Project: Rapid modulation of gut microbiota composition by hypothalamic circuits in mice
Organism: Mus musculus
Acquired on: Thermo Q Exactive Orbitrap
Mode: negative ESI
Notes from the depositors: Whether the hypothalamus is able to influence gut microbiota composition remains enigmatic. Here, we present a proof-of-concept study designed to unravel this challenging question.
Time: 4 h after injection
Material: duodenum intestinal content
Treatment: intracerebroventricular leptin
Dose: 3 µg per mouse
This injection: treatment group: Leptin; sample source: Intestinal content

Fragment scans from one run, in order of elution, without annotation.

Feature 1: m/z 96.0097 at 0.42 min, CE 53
50.0034 (485), 51.3762 (119), 68.0142 (999), 96.0101 (342)

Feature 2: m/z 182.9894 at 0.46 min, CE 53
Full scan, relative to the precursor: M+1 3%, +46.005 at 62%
68.9959 (999), 112.9871 (310)

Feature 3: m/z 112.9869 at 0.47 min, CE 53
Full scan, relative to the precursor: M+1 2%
68.9959 (999), 112.9870 (37)

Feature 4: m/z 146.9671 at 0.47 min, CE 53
61.9884 (999)

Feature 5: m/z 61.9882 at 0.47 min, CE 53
61.9883 (999)

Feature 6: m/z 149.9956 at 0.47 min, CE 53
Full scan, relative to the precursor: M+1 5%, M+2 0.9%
91.9919 (352), 106.0060 (403), 146.9073 (165), 149.9957 (999)

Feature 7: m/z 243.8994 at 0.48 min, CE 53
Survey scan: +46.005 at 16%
53.5562 (72), 61.9884 (999), 91.9899 (249), 101.6050 (88), 123.7258 (95), 186.0345 (96)

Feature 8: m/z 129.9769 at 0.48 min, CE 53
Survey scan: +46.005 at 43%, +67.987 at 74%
51.8215 (88), 61.9884 (999), 70.0814 (131), 79.4288 (97), 80.1405 (120), 128.4759 (116)

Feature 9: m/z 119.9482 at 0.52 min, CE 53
61.9883 (999), 91.9919 (15)

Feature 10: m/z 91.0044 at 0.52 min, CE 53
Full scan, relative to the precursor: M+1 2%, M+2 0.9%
57.4456 (941), 71.3650 (861), 83.7727 (999)

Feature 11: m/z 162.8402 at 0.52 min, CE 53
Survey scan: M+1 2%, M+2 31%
60.9574 (21), 61.9883 (999), 116.9222 (27), 162.8405 (294)

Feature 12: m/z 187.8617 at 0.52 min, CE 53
61.9883 (999), 81.8726 (33), 100.8719 (38), 141.8695 (576), 159.8801 (399), 167.0130 (36)

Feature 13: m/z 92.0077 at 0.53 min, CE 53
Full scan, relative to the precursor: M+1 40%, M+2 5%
61.3648 (861), 73.4061 (999)

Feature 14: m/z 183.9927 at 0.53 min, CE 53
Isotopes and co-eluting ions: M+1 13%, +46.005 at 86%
68.9958 (999), 69.9992 (491), 91.9890 (46), 91.9942 (38), 112.9870 (103), 113.9903 (244), 136.1115 (29)

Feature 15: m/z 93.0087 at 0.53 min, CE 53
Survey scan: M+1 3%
60.0154 (171), 64.0067 (348), 65.0148 (858), 65.9986 (300), 93.0107 (999)

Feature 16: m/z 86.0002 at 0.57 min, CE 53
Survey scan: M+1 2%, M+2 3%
58.9497 (46), 62.4216 (39), 69.7330 (42), 70.0790 (45), 80.4233 (43), 81.7638 (44), 86.0002 (999)

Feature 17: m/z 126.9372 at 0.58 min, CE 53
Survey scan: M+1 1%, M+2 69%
82.9465 (999), 91.9914 (102), 123.9991 (72)

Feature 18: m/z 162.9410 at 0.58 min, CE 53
61.9883 (999), 91.9909 (40), 113.9155 (22), 118.9940 (31), 149.1221 (23), 161.1350 (22)

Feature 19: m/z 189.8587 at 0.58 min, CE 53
51.0696 (40), 61.9883 (999), 66.9815 (43), 143.8662 (421), 161.8767 (247), 189.8588 (78)

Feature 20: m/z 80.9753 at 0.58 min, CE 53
52.7963 (970), 56.6783 (804), 75.8396 (999)

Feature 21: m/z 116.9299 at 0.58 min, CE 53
51.9993 (26), 73.0298 (85), 91.9910 (90), 99.9268 (999), 116.9300 (433)

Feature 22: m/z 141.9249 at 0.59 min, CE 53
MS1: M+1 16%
64.2333 (217), 84.7527 (255), 91.9911 (272), 99.9268 (999), 109.9353 (451)

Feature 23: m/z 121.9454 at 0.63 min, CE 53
61.9883 (999), 75.4541 (24), 80.5940 (25), 92.6773 (27)

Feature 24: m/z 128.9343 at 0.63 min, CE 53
58.8107 (112), 59.9048 (115), 75.7569 (141), 84.9437 (999)

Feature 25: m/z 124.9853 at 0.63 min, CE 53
53.4347 (30), 57.2622 (36), 61.9884 (999), 81.2576 (36), 86.7361 (42), 96.9612 (102), 122.5798 (39)

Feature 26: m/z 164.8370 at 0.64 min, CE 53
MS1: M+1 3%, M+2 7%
55.0246 (196), 61.9885 (819), 91.9926 (360), 113.9032 (234), 121.1482 (230), 164.8380 (999)

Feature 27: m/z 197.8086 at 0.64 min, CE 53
61.9885 (779), 68.9961 (189), 91.9899 (213), 112.9870 (158), 160.8434 (406), 162.8404 (999), 164.1768 (183), 197.8092 (452)

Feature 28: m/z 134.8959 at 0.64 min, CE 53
65.0145 (195), 89.1090 (155), 92.0263 (318), 99.9269 (966), 134.8960 (999)

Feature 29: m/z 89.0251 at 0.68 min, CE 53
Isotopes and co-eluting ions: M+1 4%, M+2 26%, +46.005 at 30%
53.1833 (140), 54.6964 (157), 56.1689 (143), 81.2757 (150), 83.3887 (185), 86.5032 (186), 89.0251 (999)

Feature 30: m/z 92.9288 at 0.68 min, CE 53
64.0067 (226), 65.0146 (999), 65.9986 (425), 73.0297 (261), 92.9291 (329)

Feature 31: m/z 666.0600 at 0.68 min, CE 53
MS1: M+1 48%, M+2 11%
57.0247 (191), 99.9268 (890), 109.9348 (201), 184.0416 (803), 195.0681 (243), 258.1012 (274), 598.5860 (309), 646.2601 (242), 666.0602 (999)

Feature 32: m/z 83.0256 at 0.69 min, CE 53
52.3445 (78), 63.3545 (77), 66.8759 (77), 70.5656 (79), 83.0255 (999)

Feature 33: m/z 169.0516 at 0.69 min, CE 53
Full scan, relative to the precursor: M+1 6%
61.0909 (299), 83.0148 (469), 83.1073 (453), 91.9913 (999)

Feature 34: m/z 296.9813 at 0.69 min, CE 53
52.9795 (69), 68.9959 (999), 91.9883 (253), 91.9944 (137), 105.8888 (85), 112.9868 (120), 146.1143 (79), 147.9633 (79), 183.0132 (122), 201.2521 (86), 268.2151 (97)

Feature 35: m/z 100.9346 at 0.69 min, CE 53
50.5437 (179), 51.1850 (194), 59.3917 (207), 79.6380 (206), 91.9930 (999), 95.3358 (217), 100.9344 (279)

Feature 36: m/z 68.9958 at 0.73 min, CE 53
51.5544 (999), 55.7373 (933)

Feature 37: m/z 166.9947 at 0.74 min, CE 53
68.9922 (173), 68.9958 (999), 81.0958 (144), 91.9927 (308)

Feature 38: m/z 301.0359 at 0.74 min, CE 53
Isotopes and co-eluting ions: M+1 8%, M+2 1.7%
60.9750 (110), 62.9707 (265), 71.0140 (124), 76.9703 (414), 78.9661 (999), 80.9816 (163), 82.9775 (156), 94.9816 (202), 96.9773 (898), 106.9987 (185), 108.9940 (449), 130.9823 (406), 134.9933 (658), 136.9893 (182), 150.9881 (310), 209.0096 (613), 229.0159 (558), 301.0371 (668)

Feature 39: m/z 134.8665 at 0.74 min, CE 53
65.0147 (77), 90.9518 (65), 91.9864 (145), 91.9927 (487), 92.0263 (127), 97.9961 (87), 99.9269 (381), 134.8668 (999)

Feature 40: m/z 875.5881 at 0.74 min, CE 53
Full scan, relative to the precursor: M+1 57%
61.9860 (11), 79.9577 (999), 80.9656 (202), 152.0135 (16), 329.0035 (11), 371.8947 (10), 430.2094 (12), 524.3063 (14), 703.6725 (13), 875.5930 (109)

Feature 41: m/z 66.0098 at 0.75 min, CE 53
50.4429 (10), 59.7769 (13), 66.0098 (999)

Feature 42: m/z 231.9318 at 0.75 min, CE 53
51.7094 (220), 56.5788 (225), 58.5820 (246), 61.9884 (555), 63.2357 (280), 73.0282 (260), 82.2314 (266), 99.9267 (999)

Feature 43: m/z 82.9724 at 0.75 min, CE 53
51.0755 (729), 52.2703 (993), 62.1299 (908), 65.6006 (747), 69.1225 (878), 73.6789 (999)

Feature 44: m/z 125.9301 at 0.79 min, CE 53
52.2193 (360), 53.1357 (430), 63.4565 (451), 65.9987 (999), 70.8429 (423), 82.5308 (454), 104.1086 (558), 123.1238 (480)

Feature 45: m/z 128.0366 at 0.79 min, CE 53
67.0133 (441), 82.0745 (462), 91.9925 (842), 128.0370 (999)

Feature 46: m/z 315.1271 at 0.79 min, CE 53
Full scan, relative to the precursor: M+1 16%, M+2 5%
79.9578 (789), 80.9658 (52), 91.9892 (72), 95.9533 (999), 96.9612 (459), 143.0989 (25), 148.0545 (115), 166.9721 (18), 180.0720 (21), 205.1251 (106), 220.1472 (66), 315.1267 (173)

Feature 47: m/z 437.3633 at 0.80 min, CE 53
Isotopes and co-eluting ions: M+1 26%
263.0438 (255), 282.7531 (254), 359.1025 (275), 437.3662 (999)

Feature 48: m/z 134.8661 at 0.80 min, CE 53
68.9860 (74), 91.9908 (194), 92.0263 (130), 92.9413 (77), 99.9269 (309), 134.8666 (999)

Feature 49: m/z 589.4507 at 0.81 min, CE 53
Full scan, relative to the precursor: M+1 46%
51.9118 (139), 53.9115 (153), 60.0707 (171), 79.9579 (628), 91.9912 (999), 184.9006 (187), 340.2674 (198)

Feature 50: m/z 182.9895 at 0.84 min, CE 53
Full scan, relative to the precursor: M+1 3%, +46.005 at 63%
68.9958 (999), 112.9870 (277)

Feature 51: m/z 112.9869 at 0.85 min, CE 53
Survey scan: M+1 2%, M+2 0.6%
68.9958 (999), 91.9922 (13), 112.9872 (38)

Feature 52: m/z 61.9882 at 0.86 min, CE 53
61.9884 (999)

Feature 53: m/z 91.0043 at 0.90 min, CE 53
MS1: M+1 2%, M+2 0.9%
54.5496 (824), 71.5837 (945), 73.8152 (868), 80.2013 (999), 88.7201 (867)

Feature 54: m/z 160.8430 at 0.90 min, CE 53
91.9883 (999), 91.9941 (949), 96.9218 (545), 100.8787 (519), 104.1063 (529), 124.0413 (511), 124.8864 (644), 134.8724 (615)

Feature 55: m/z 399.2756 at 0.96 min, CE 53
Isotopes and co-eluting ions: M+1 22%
79.9581 (560), 88.0638 (177), 91.9907 (999), 96.9612 (175), 121.0141 (179)

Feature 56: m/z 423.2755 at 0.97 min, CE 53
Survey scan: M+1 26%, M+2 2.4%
77.9021 (111), 78.9522 (114), 79.9577 (999), 80.9658 (720), 91.9915 (317), 96.9612 (674), 211.0271 (129)

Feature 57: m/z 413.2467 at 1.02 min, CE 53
58.8909 (339), 91.9879 (872), 91.9938 (999), 166.1913 (394), 351.7116 (521)

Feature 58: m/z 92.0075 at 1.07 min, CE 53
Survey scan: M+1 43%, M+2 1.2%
74.3209 (947), 80.6847 (981), 82.1770 (999)

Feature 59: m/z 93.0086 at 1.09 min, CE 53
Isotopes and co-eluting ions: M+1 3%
52.0221 (868), 58.7138 (779), 58.8753 (913), 59.2068 (842), 59.3436 (857), 61.5175 (941), 69.2048 (999)

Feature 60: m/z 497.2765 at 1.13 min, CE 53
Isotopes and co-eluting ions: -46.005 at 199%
53.9303 (64), 79.9577 (966), 80.9662 (147), 91.9902 (366), 93.1132 (68), 106.9822 (100), 365.1755 (89), 497.2776 (999)
